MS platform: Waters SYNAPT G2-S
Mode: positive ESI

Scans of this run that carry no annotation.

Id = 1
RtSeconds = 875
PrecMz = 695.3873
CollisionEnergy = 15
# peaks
309.278 (5)
311.294 (35)
312.296 (5)
327.080 (5)
328.084 (6)
329.085 (4)
367.109 (100)
368.112 (100)
369.116 (33)
370.120 (6)
695.394 (18)

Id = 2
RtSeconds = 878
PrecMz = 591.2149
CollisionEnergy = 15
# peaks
109.103 (6)
128.947 (37)
135.063 (7)
135.119 (9)
178.965 (21)
192.981 (51)
193.016 (53)
193.980 (14)
207.032 (9)
209.008 (8)
209.014 (15)
210.988 (15)
238.969 (9)
252.982 (6)
253.017 (8)
269.044 (9)
309.278 (56)
311.297 (7)
315.000 (15)
325.279 (6)
326.968 (17)
335.100 (6)
379.170 (8)
395.245 (8)
475.009 (7)
573.397 (9)
575.334 (13)
577.425 (8)
591.217 (100)

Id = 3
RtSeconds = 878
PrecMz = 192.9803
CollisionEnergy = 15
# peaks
104.983 (4)
106.065 (4)
106.960 (9)
115.003 (19)
116.004 (5)
116.983 (13)
116.999 (9)
122.073 (14)
122.995 (6)
132.869 (6)
133.014 (90)
134.017 (11)
134.992 (100)
135.012 (16)
136.972 (42)
136.989 (8)
150.104 (4)
151.022 (4)
151.056 (8)
153.005 (54)
154.980 (16)
154.984 (13)
155.982 (4)
165.071 (12)
167.088 (5)
170.095 (7)
179.001 (13)
179.034 (4)
179.080 (5)
179.965 (5)
180.004 (4)
189.067 (8)
190.084 (4)
191.083 (6)
192.978 (6)

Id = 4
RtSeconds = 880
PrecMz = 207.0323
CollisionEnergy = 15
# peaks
115.004 (6)
118.995 (8)
119.000 (8)
120.976 (6)
133.013 (34)
135.011 (5)
137.010 (9)
138.984 (4)
149.046 (9)
151.024 (16)
160.955 (5)
162.970 (9)
164.949 (5)
164.986 (5)
165.018 (4)
175.978 (7)
176.985 (24)
178.966 (5)
191.002 (100)
192.003 (14)
192.980 (16)
193.016 (72)
194.016 (5)
195.010 (5)
207.032 (55)

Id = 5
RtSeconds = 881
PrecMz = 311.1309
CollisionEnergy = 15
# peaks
121.101 (6)
164.949 (6)
164.985 (4)
180.945 (5)
190.142 (17)
192.981 (100)
193.981 (14)
194.960 (5)
194.977 (4)
210.991 (8)
224.915 (7)
252.947 (16)
253.016 (20)
253.948 (6)
254.017 (6)
254.927 (19)
254.945 (5)
254.961 (4)
255.019 (5)
268.979 (6)
269.050 (4)
270.957 (8)

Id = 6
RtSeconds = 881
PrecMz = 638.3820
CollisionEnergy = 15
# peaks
130.058 (1)
135.063 (1)
223.275 (1)
252.984 (2)
253.019 (1)
255.035 (1)
255.232 (1)
267.000 (1)
283.263 (11)
284.266 (1)
309.277 (3)
311.295 (3)
337.023 (1)
390.160 (1)
392.175 (2)
393.180 (1)
406.191 (5)
407.198 (2)
420.207 (1)
421.209 (1)
434.218 (1)
476.268 (1)
490.284 (1)
496.212 (3)
497.216 (1)
510.228 (9)
511.231 (3)
518.313 (3)
519.311 (1)
526.181 (1)
533.338 (1)
581.242 (1)
582.235 (1)
622.357 (1)
623.362 (1)
638.382 (100)

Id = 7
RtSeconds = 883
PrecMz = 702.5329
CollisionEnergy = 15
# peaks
121.047 (12)
135.062 (51)
184.075 (41)
185.081 (13)
207.033 (53)
223.059 (12)
223.065 (30)
266.998 (73)
268.000 (12)
268.993 (11)
281.050 (64)
312.981 (10)
312.988 (19)
327.002 (25)
341.014 (39)
342.012 (16)
342.022 (11)
342.107 (10)
355.069 (100)
356.063 (20)
356.071 (21)
357.068 (43)
358.062 (11)
389.017 (10)
429.086 (27)
431.087 (21)
431.289 (10)
445.115 (16)
446.126 (10)
446.929 (10)
464.931 (10)
668.955 (28)
684.541 (22)
685.520 (15)
702.534 (22)

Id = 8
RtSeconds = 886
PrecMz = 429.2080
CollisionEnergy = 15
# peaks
133.013 (5)
135.062 (10)
138.988 (6)
149.045 (5)
151.023 (5)
176.987 (4)
191.001 (6)
192.980 (61)
193.017 (100)
193.053 (30)
194.017 (20)
194.053 (5)
209.012 (16)
209.047 (5)
210.991 (15)
253.016 (23)
254.019 (4)
269.048 (23)
311.294 (9)

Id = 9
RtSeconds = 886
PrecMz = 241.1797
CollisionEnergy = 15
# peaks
164.949 (8)
180.942 (4)
190.999 (9)
192.980 (100)
193.016 (7)
193.980 (26)
209.013 (5)
210.991 (12)

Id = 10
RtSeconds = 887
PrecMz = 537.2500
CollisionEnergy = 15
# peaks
179.001 (100)
180.001 (75)
180.999 (75)
181.998 (8)
192.980 (13)
193.980 (9)
194.978 (10)
194.997 (18)
195.996 (15)
196.993 (17)
253.017 (61)
254.017 (79)
255.015 (62)
255.032 (76)
256.015 (12)
256.033 (96)
257.030 (91)
258.030 (15)
271.028 (7)
272.028 (7)
273.025 (6)
274.043 (5)
275.040 (6)
283.262 (7)
296.063 (4)
297.078 (11)
298.079 (20)
299.077 (19)
520.913 (6)

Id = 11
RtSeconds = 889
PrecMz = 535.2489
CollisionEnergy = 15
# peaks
179.001 (93)
180.001 (17)
180.998 (9)
192.980 (9)
194.996 (13)
253.016 (65)
254.017 (16)
255.032 (100)
256.033 (25)
257.030 (11)
271.027 (4)
297.078 (20)
298.080 (6)

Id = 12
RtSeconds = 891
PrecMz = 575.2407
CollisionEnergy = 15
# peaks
111.044 (1)
123.118 (1)
135.063 (15)
172.967 (1)
192.981 (10)
193.017 (4)
193.981 (1)
207.032 (2)
209.011 (2)
210.986 (1)
210.992 (1)
213.214 (3)
252.984 (1)
267.000 (2)
269.049 (1)
283.261 (1)
341.018 (1)
391.727 (1)
441.322 (1)
460.112 (1)
520.914 (1)
532.413 (1)
534.932 (1)
534.965 (1)
536.911 (1)
536.959 (1)
556.474 (1)
558.368 (1)
575.241 (100)

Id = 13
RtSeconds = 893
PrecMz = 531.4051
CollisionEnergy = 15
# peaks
179.001 (95)
181.014 (4)
192.980 (10)
194.996 (16)
253.017 (75)
255.032 (100)
271.027 (6)
273.042 (4)
297.079 (21)

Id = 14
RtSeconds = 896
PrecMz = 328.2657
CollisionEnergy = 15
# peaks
118.999 (4)
121.089 (7)
133.015 (8)
151.026 (5)
179.002 (13)
188.104 (4)
191.002 (52)
192.004 (15)
192.981 (53)
192.999 (11)
193.978 (5)
194.989 (4)
207.032 (100)
208.033 (49)
209.011 (16)
209.029 (29)
210.991 (10)
211.012 (4)
225.045 (15)
242.231 (10)
252.949 (11)
253.017 (8)
253.949 (5)
254.016 (4)
255.014 (4)
255.932 (6)
268.263 (8)
268.979 (13)
286.218 (22)
287.220 (8)

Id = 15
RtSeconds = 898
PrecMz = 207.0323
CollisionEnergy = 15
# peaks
115.003 (4)
118.997 (12)
133.014 (34)
137.009 (6)
138.989 (5)
149.044 (7)
162.933 (5)
162.969 (12)
164.986 (8)
175.978 (6)
176.983 (10)
177.985 (6)
188.985 (5)
189.022 (7)
191.001 (100)
192.001 (14)
192.008 (5)
193.017 (66)
194.018 (17)
207.031 (50)

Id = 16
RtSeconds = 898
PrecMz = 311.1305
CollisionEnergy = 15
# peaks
164.950 (11)
179.000 (5)
180.942 (7)
180.961 (5)
192.981 (100)
193.055 (6)
193.980 (17)
194.958 (11)
194.978 (12)
210.989 (6)
224.915 (5)
225.914 (7)
226.895 (7)
236.287 (4)
238.970 (6)
248.987 (6)
250.967 (8)
252.946 (19)
252.952 (11)
253.017 (61)
253.945 (17)
254.017 (23)
254.928 (18)
254.942 (4)
254.947 (4)
255.015 (19)
255.923 (7)
256.925 (6)
268.976 (5)
269.046 (14)
269.980 (6)
270.047 (4)
270.958 (12)
270.970 (7)
272.954 (5)

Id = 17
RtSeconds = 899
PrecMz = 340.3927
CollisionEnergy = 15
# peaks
121.065 (1)
133.012 (1)
133.049 (1)
135.062 (2)
144.080 (1)
145.048 (1)
159.063 (1)
165.070 (1)
180.001 (1)
181.015 (1)
183.083 (1)
191.001 (2)
191.040 (1)
192.985 (1)
193.017 (6)
193.052 (3)
194.016 (1)
207.031 (2)
207.037 (2)
209.013 (1)
209.044 (1)
223.063 (4)
224.063 (1)
240.231 (1)
253.016 (1)
267.032 (1)
267.072 (1)
296.919 (1)
307.100 (1)
309.110 (1)
310.120 (1)
316.302 (1)
324.168 (1)
326.966 (2)
340.394 (100)

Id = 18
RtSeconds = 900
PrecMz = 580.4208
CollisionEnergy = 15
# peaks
118.998 (5)
124.044 (7)
133.014 (7)
135.030 (9)
135.063 (100)
136.064 (20)
137.059 (5)
151.024 (5)
173.044 (8)
192.980 (30)
193.016 (73)
193.980 (7)
194.017 (11)
194.981 (5)
207.032 (5)
207.067 (9)
209.011 (13)
210.992 (4)
211.028 (4)
266.998 (4)
283.264 (8)
311.294 (5)
400.322 (13)
490.372 (14)
491.372 (4)
580.423 (31)

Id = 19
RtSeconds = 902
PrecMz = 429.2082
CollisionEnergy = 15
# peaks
133.014 (5)
135.063 (10)
151.024 (4)
191.001 (9)
192.980 (28)
193.017 (100)
193.053 (29)
194.018 (10)
194.054 (6)
195.013 (5)
209.012 (15)
253.016 (22)
254.016 (4)
269.047 (20)
311.294 (7)

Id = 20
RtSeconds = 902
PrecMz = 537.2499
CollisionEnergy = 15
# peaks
176.986 (4)
179.001 (88)
180.002 (75)
180.998 (75)
181.996 (7)
192.981 (8)
193.980 (8)
194.978 (8)
194.996 (15)
195.996 (9)
196.995 (10)
253.016 (52)
254.017 (69)
255.014 (59)
255.032 (74)
256.013 (9)
256.033 (100)
257.030 (87)
258.031 (15)
272.028 (7)
273.028 (5)
274.045 (5)
297.077 (6)
298.080 (23)
299.077 (21)
520.918 (10)

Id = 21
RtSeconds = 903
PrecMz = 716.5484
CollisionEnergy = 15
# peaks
119.080 (15)
133.873 (49)
135.063 (33)
239.006 (17)
240.004 (26)
241.003 (100)
242.003 (25)
252.986 (19)
266.997 (15)
281.050 (16)
282.238 (62)
292.301 (15)
314.022 (34)
315.017 (41)
316.017 (18)
316.146 (15)
317.032 (46)
328.009 (16)
355.066 (21)
356.062 (15)
357.067 (42)
358.069 (33)
477.160 (21)
478.159 (17)
485.832 (17)
580.878 (23)
586.384 (15)
594.953 (19)
596.934 (15)
597.917 (16)
657.959 (19)
683.930 (15)
699.208 (43)
700.464 (21)
716.547 (62)

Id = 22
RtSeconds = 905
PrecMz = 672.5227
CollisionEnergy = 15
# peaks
135.062 (30)
178.965 (100)
179.962 (40)
179.967 (11)
180.980 (36)
181.978 (13)
195.962 (10)
196.975 (31)
197.977 (10)
227.125 (10)
241.014 (22)
241.019 (16)
242.013 (8)
313.951 (10)
314.984 (13)
326.965 (23)
384.951 (12)
388.975 (16)
400.982 (37)
417.267 (11)
418.015 (11)
432.247 (11)
433.257 (12)
434.264 (13)
534.969 (10)
537.342 (10)
552.329 (9)
552.340 (9)
553.346 (11)
639.868 (13)
640.854 (11)
654.901 (12)
655.904 (16)
656.897 (9)
656.908 (10)
672.532 (13)

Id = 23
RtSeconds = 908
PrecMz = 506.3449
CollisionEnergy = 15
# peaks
118.998 (8)
119.086 (4)
133.013 (21)
134.013 (5)
135.029 (24)
151.024 (12)
193.049 (11)
207.033 (8)
211.061 (10)
250.967 (27)
251.969 (5)
252.985 (6)
266.998 (84)
267.035 (15)
267.998 (19)
268.035 (6)
268.979 (4)
268.996 (13)
285.007 (4)
327.036 (5)
329.013 (5)
416.331 (4)
464.299 (100)
465.302 (49)
466.300 (18)

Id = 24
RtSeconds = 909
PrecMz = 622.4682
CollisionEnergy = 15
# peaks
118.998 (12)
133.014 (9)
135.030 (9)
135.064 (7)
149.047 (8)
151.024 (18)
173.045 (26)
177.074 (9)
179.002 (7)
187.023 (7)
187.061 (8)
191.056 (11)
192.980 (8)
193.016 (10)
207.031 (15)
215.093 (27)
221.086 (26)
249.109 (7)
249.116 (21)
267.001 (14)
277.217 (7)
281.051 (21)
311.294 (14)
341.014 (6)
355.068 (8)
370.313 (6)
382.310 (12)
386.969 (7)
400.322 (50)
401.327 (13)
443.332 (7)
490.371 (39)
491.380 (10)
501.397 (8)
532.418 (20)
622.468 (100)

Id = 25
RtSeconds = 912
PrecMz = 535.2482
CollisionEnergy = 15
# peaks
120.978 (6)
122.992 (7)
179.001 (100)
180.000 (12)
180.005 (5)
180.998 (10)
181.013 (15)
182.014 (5)
192.980 (13)
194.996 (13)
199.024 (4)
223.059 (4)
253.016 (71)
254.017 (17)
255.032 (94)
256.033 (28)
257.028 (12)
271.029 (6)
273.044 (4)
281.049 (6)
297.078 (22)
298.080 (7)
475.340 (5)
520.917 (7)

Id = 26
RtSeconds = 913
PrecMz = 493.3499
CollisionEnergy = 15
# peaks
109.101 (5)
132.081 (6)
133.015 (6)
134.014 (5)
135.063 (10)
151.024 (5)
180.179 (4)
181.014 (9)
181.104 (6)
191.001 (15)
192.980 (7)
193.016 (14)
193.053 (6)
194.015 (7)
194.959 (5)
195.015 (6)
207.033 (100)
208.033 (39)
209.012 (11)
209.029 (26)
210.033 (6)
211.027 (5)
225.041 (12)
252.944 (5)
254.945 (5)
254.962 (5)
283.258 (4)
296.107 (7)
331.995 (6)
402.329 (5)
433.335 (7)
460.954 (5)
462.926 (5)
467.347 (5)
476.331 (4)
493.344 (6)

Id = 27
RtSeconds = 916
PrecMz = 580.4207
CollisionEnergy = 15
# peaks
118.998 (9)
133.014 (10)
135.029 (7)
135.062 (98)
136.064 (13)
151.024 (8)
173.045 (13)
191.056 (5)
192.981 (36)
193.017 (100)
193.981 (10)
194.015 (8)
194.020 (7)
195.015 (5)
207.031 (6)
207.068 (11)
208.070 (5)
209.010 (24)
210.992 (7)
211.026 (5)
253.019 (5)
266.997 (8)
400.323 (14)
401.326 (6)
490.372 (14)
580.422 (29)

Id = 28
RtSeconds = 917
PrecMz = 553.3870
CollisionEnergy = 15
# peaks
207.031 (3)
270.279 (3)
299.353 (4)
311.293 (5)
313.180 (63)
314.182 (13)
315.179 (4)
520.915 (4)
534.964 (3)
537.315 (20)
538.305 (3)
538.318 (8)
539.321 (3)
553.387 (100)

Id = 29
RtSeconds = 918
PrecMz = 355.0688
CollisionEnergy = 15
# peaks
109.101 (8)
142.069 (7)
145.102 (7)
178.967 (19)
192.980 (31)
195.029 (12)
222.935 (11)
225.043 (7)
236.950 (13)
250.966 (70)
251.966 (17)
252.945 (7)
252.963 (13)
252.972 (8)
266.997 (100)
268.001 (24)
268.123 (8)
268.977 (11)
268.998 (13)
269.975 (8)
270.972 (12)
286.008 (7)
312.951 (27)
313.017 (14)
313.942 (7)
313.950 (18)
314.018 (9)
314.924 (8)
314.948 (10)
314.992 (8)
315.002 (9)
315.934 (7)
316.926 (7)
324.986 (11)
326.965 (8)
341.016 (9)

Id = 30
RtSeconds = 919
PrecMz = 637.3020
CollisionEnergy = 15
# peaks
135.063 (3)
147.117 (7)
163.016 (3)
189.163 (1)
251.048 (2)
255.232 (4)
260.991 (3)
266.999 (1)
283.262 (24)
307.107 (1)
311.294 (8)
312.300 (1)
337.024 (25)
338.029 (3)
363.171 (1)
393.085 (18)
394.087 (3)
449.146 (1)
469.113 (1)
525.178 (2)
580.883 (1)
581.239 (2)
637.302 (100)

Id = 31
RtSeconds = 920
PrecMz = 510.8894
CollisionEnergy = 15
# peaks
104.982 (12)
119.087 (6)
120.979 (21)
121.977 (10)
122.993 (26)
129.027 (15)
135.064 (5)
137.042 (9)
138.988 (24)
139.989 (5)
169.077 (6)
181.013 (100)
181.116 (23)
182.015 (28)
183.008 (11)
199.025 (30)
221.045 (5)
223.059 (14)
252.965 (5)
257.076 (4)
271.000 (5)
375.272 (35)
451.308 (11)
475.340 (57)
476.343 (18)
477.337 (5)
482.397 (5)
483.343 (85)
484.342 (11)
484.353 (6)
493.349 (20)
493.360 (7)
494.357 (5)
495.369 (17)
495.380 (41)
496.379 (18)

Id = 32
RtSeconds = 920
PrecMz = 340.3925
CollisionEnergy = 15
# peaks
128.061 (2)
131.017 (2)
133.050 (13)
146.094 (2)
149.044 (8)
155.087 (2)
164.983 (3)
179.036 (2)
191.001 (3)
193.015 (2)
193.020 (2)
193.047 (3)
194.020 (2)
208.000 (2)
208.038 (2)
209.010 (2)
209.080 (2)
222.084 (3)
223.063 (4)
224.917 (2)
228.137 (2)
230.113 (2)
240.233 (8)
250.970 (2)
253.019 (4)
256.204 (3)
265.016 (2)
266.998 (5)
267.987 (2)
269.228 (4)
282.996 (4)
292.061 (2)
326.957 (3)
326.966 (10)
327.968 (4)
340.393 (100)

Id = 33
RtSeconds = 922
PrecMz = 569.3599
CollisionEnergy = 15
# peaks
178.964 (93)
179.964 (42)
180.947 (15)
192.982 (23)
193.018 (18)
194.958 (74)
194.978 (17)
195.958 (11)
196.938 (37)
196.959 (12)
196.972 (28)
196.978 (38)
197.973 (20)
198.952 (19)
212.971 (24)
235.242 (11)
269.180 (14)
286.165 (10)
299.148 (33)
368.346 (11)
373.919 (11)
425.317 (39)
425.327 (73)
431.244 (12)
449.252 (17)
463.938 (10)
480.419 (14)
521.918 (14)
535.321 (16)
537.412 (12)
551.446 (37)
552.377 (13)
553.408 (14)
553.463 (12)
569.354 (94)
569.365 (100)

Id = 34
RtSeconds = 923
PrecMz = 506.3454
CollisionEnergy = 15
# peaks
118.999 (7)
133.014 (24)
135.029 (21)
151.024 (7)
193.050 (14)
207.031 (6)
211.061 (7)
250.968 (30)
251.968 (7)
252.983 (9)
253.022 (4)
266.998 (71)
267.035 (11)
267.998 (19)
268.037 (6)
268.979 (6)
268.996 (11)
329.014 (5)
416.338 (6)
464.299 (100)
465.301 (36)
466.294 (9)
466.306 (6)

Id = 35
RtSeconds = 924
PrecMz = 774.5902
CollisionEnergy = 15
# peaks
131.873 (10)
133.086 (9)
135.063 (18)
147.064 (9)
161.081 (6)
207.031 (8)
207.037 (9)
221.086 (7)
223.062 (19)
227.201 (28)
267.001 (38)
267.998 (6)
281.051 (73)
281.940 (6)
282.052 (13)
309.279 (14)
326.965 (9)
341.019 (51)
342.018 (6)
355.069 (100)
356.062 (18)
356.072 (27)
371.097 (15)
372.104 (7)
376.999 (6)
413.018 (7)
415.034 (9)
429.085 (24)
430.088 (22)
445.121 (6)
503.103 (8)
712.680 (6)
742.968 (7)
757.569 (12)
769.026 (10)
774.594 (48)

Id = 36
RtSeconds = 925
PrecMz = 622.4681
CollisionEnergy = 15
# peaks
104.071 (11)
118.997 (16)
134.993 (8)
135.030 (23)
149.040 (8)
151.023 (13)
165.040 (10)
173.044 (39)
174.049 (8)
177.074 (9)
187.060 (7)
192.981 (6)
193.053 (7)
207.033 (30)
215.091 (10)
221.085 (10)
223.082 (7)
239.006 (8)
249.115 (27)
251.109 (9)
267.001 (17)
281.052 (14)
311.296 (19)
341.020 (17)
355.069 (16)
370.314 (9)
383.300 (9)
383.316 (9)
400.323 (41)
401.325 (21)
430.362 (8)
443.337 (12)
490.371 (33)
532.416 (15)
608.380 (9)
622.468 (100)

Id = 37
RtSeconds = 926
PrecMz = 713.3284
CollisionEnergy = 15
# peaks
135.063 (4)
239.004 (100)
240.005 (17)
241.000 (10)
252.983 (10)
313.019 (54)
314.020 (15)
315.034 (17)
353.051 (11)
355.066 (48)
356.065 (20)
357.057 (4)
357.082 (28)
358.078 (7)
358.086 (4)
359.080 (6)
475.158 (12)
476.159 (5)
477.163 (4)
593.234 (6)

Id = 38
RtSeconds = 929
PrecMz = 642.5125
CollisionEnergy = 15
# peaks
133.086 (15)
135.064 (49)
137.008 (15)
179.000 (36)
194.999 (15)
252.982 (39)
253.017 (60)
254.962 (18)
255.033 (100)
255.233 (15)
256.033 (48)
266.997 (17)
268.976 (19)
283.262 (62)
283.269 (17)
284.260 (22)
284.268 (60)
297.080 (33)
298.075 (21)
311.291 (15)
312.300 (16)
321.320 (13)
356.014 (12)
415.155 (19)
415.163 (17)
507.245 (26)
535.254 (20)
594.904 (13)
600.489 (31)
601.489 (22)
602.494 (14)
604.114 (14)
625.420 (14)
625.473 (14)
625.492 (37)
642.508 (51)

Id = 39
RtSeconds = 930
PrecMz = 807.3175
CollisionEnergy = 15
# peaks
135.060 (25)
135.063 (41)
197.077 (26)
202.259 (18)
217.126 (22)
263.155 (20)
268.185 (22)
283.262 (24)
299.225 (19)
309.276 (23)
311.291 (36)
374.995 (40)
376.273 (19)
415.031 (23)
433.037 (25)
523.463 (27)
534.965 (32)
537.476 (44)
537.487 (42)
545.355 (21)
551.497 (25)
577.332 (19)
653.195 (44)
654.207 (35)
689.244 (28)
690.328 (18)
729.277 (21)
774.305 (25)
775.293 (26)
790.891 (25)
791.886 (30)
807.313 (100)

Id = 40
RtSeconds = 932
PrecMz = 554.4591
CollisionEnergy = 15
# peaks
107.085 (17)
124.065 (14)
133.087 (30)
134.076 (22)
145.888 (20)
180.141 (14)
181.017 (28)
191.866 (15)
193.012 (15)
199.135 (19)
218.978 (14)
253.014 (15)
255.013 (21)
255.146 (26)
265.020 (15)
281.050 (17)
283.258 (19)
307.710 (14)
311.293 (27)
312.293 (20)
313.180 (100)
314.185 (32)
327.192 (14)
327.206 (32)
341.948 (15)
441.154 (15)
494.412 (14)
520.585 (20)
520.922 (19)
522.920 (20)
524.444 (14)
536.965 (23)
537.317 (36)
537.428 (74)
538.314 (25)
538.436 (18)
